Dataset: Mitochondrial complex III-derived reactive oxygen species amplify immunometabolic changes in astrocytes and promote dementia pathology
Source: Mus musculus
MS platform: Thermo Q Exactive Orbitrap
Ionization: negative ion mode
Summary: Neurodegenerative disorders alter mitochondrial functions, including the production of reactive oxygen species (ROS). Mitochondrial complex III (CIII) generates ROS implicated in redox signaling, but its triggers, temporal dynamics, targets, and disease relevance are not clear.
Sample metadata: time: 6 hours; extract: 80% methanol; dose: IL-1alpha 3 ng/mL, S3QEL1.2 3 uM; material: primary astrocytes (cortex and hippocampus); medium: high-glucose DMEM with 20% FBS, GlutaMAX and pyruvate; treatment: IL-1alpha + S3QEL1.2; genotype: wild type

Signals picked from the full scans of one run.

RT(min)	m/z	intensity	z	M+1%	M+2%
13.86	819.119	3.1e4	-	-	-
13.88	394.924	4.1e5	1	10	-
13.88	378.964	1.8e5	-	-	-
13.88	206.967	1.7e5	-	-	-
13.88	412.935	1.1e5	-	-	-
13.88	447.000	7.1e4	-	-	-
13.88	302.010	6.9e4	-	-	-
13.88	392.960	6.0e4	-	-	-
13.88	490.938	6.0e4	-	-	-
13.88	377.968	5.3e4	-	-	-
13.88	227.941	3.1e4	-	-	-
13.88	92.747	3.1e4	-	-	-
13.88	524.843	3.0e4	-	-	-
13.88	95.014	2.9e4	-	-	-
13.90	402.921	3.2e5	-	-	-
13.90	380.939	2.8e5	-	-	-
13.90	288.959	1.9e5	-	-	-
13.90	404.885	1.8e5	-	-	-
13.90	522.881	5.5e4	-	-	-
13.90	184.999	3.7e4	-	-	-
13.90	121.040	3.3e4	-	-	-
13.90	184.969	2.9e4	-	-	-
13.90	225.999	2.9e4	-	-	-
13.90	620.857	2.9e4	-	-	-
13.90	468.955	2.8e4	-	-	-
13.93	306.908	3.7e5	-	-	-
13.93	304.944	2.8e5	-	-	-
13.93	261.007	1.8e5	-	-	-
13.93	500.900	1.0e5	-	-	-
13.93	424.903	6.1e4	-	-	-
13.93	287.963	5.9e4	-	-	-
13.93	502.859	5.0e4	-	-	-
13.93	377.013	3.3e4	-	-	-
13.93	289.952	3.1e4	-	-	-
13.93	178.960	2.9e4	-	-	-
13.95	149.009	1.6e5	-	-	-
13.95	554.123	9.8e4	1	24	-
13.95	402.896	6.6e4	-	-	-
13.95	445.004	5.8e4	-	-	-
13.95	306.999	5.3e4	-	-	-
13.97	118.998	1.3e5	-	-	-
13.97	366.937	4.8e4	-	-	-
13.97	368.925	4.8e4	-	-	-
13.97	150.002	3.2e4	-	-	-
13.99	626.125	1.4e5	1	29	-
13.99	489.076	9.9e4	-	-	-
13.99	290.948	9.2e4	-	-	-
14.01	194.954	2.9e4	-	-	-
14.03	440.132	2.6e5	1	25	-
14.03	303.083	2.5e5	1	12	-
14.03	236.023	2.2e5	-	-	-
14.03	538.109	1.3e5	1	21	-
14.03	401.060	1.1e5	-	-	-
14.03	285.073	4.9e4	-	-	-
14.03	272.883	3.7e4	-	-	-
14.03	155.071	2.9e4	-	-	-
14.05	259.013	3.8e5	1	8	-
14.05	588.075	1.2e5	-	-	-
14.05	159.965	2.9e4	-	-	-
14.10	134.895	4.2e5	-	-	-
14.10	209.030	1.7e5	-	-	-
14.10	136.891	1.1e5	-	-	-
14.10	154.928	1.1e5	-	-	-
14.10	165.040	9.8e4	-	-	-
14.10	210.931	6.5e4	-	-	-
14.10	274.887	3.3e4	-	-	-
14.10	156.925	3.1e4	-	-	-
14.12	640.140	1.3e5	1	22	-
14.12	156.912	1.0e5	-	-	-
14.12	454.838	8.4e4	-	-	-
14.12	356.861	8.2e4	-	-	-
14.12	534.802	5.7e4	-	-	-
14.12	232.902	5.3e4	-	-	-
14.12	256.910	4.1e4	-	-	-
14.12	554.824	3.9e4	-	-	-
14.12	436.840	3.9e4	-	-	-
14.12	428.856	3.4e4	-	-	-
14.12	169.025	2.9e4	-	-	-
14.12	308.057	2.9e4	-	-	-
14.12	178.940	2.8e4	-	-	-
14.12	432.856	2.8e4	-	-	-
14.14	194.906	3.4e5	-	-	-
14.14	198.918	2.0e5	-	-	-
14.14	236.903	1.9e5	-	-	-
14.14	394.846	9.6e4	-	-	-
14.14	434.851	7.3e4	-	-	-
14.14	242.007	7.3e4	-	-	-
14.14	570.940	7.3e4	-	-	-
14.14	255.913	6.5e4	-	-	-
14.14	475.060	4.3e4	-	-	-
14.14	179.019	4.0e4	-	-	-
14.14	176.944	3.6e4	-	-	-
14.14	128.040	3.1e4	-	-	-
14.14	450.838	3.0e4	-	-	-
14.14	374.846	2.8e4	-	-	-
14.16	314.880	2.4e5	-	-	-
14.16	336.887	2.0e5	-	-	-
14.16	208.934	1.5e5	-	-	-
14.16	252.924	1.4e5	-	-	-
14.16	450.981	1.4e5	-	-	-
